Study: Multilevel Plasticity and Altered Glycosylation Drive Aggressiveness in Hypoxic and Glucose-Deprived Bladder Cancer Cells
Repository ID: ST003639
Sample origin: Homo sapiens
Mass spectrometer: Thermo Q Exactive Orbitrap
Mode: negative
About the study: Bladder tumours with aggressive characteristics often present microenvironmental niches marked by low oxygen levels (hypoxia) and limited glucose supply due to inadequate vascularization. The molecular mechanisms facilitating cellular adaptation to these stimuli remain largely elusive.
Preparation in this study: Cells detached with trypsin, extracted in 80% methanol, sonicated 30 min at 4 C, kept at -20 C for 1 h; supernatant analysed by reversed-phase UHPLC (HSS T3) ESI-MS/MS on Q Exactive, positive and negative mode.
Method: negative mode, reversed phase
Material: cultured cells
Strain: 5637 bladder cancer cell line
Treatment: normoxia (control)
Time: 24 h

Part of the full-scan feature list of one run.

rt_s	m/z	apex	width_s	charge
762	493.690	1.4e5	13	-
762	353.216	1.1e5	26	-
762	523.692	1.1e5	18	-
762	571.291	8.8e4	72	-
762	516.728	8.2e4	40	-
762	803.567	7.4e4	181	-
763	176.873	2.7e5	44	-
763	224.857	1.4e5	12	-
763	143.906	1.2e5	34	-
763	505.732	1.0e5	20	-
763	145.026	9.5e4	330	-
763	101.001	8.0e4	150	-
763	248.844	7.3e4	35	-
763	233.849	6.8e4	35	-
763	280.817	6.7e4	30	-
763	365.202	5.3e4	13	-
763	230.987	5.3e4	20	-
764	143.895	1.6e5	17	-
764	143.921	1.5e5	13	-
764	182.985	1.0e5	8	-
764	347.227	9.4e4	16	-
764	248.968	8.6e4	16	-
766	507.706	3.5e5	39	-
766	125.899	2.4e5	5	-
766	116.933	9.6e4	31	-
766	722.515	8.4e4	219	-
766	363.222	7.6e4	16	-
766	260.830	6.7e4	20	-
766	774.542	5.0e4	16	-
767	358.739	1.1e5	31	-
767	326.767	6.8e4	31	-
767	135.952	6.3e4	17	-
768	335.297	3.0e5	8	-
768	928.553	6.5e4	10	-
768	188.032	5.6e4	29	-
768	199.915	5.5e4	21	-
769	258.835	6.1e5	37	-
769	425.259	4.7e5	17	1
769	278.821	2.4e5	40	-
769	491.214	1.3e5	18	-
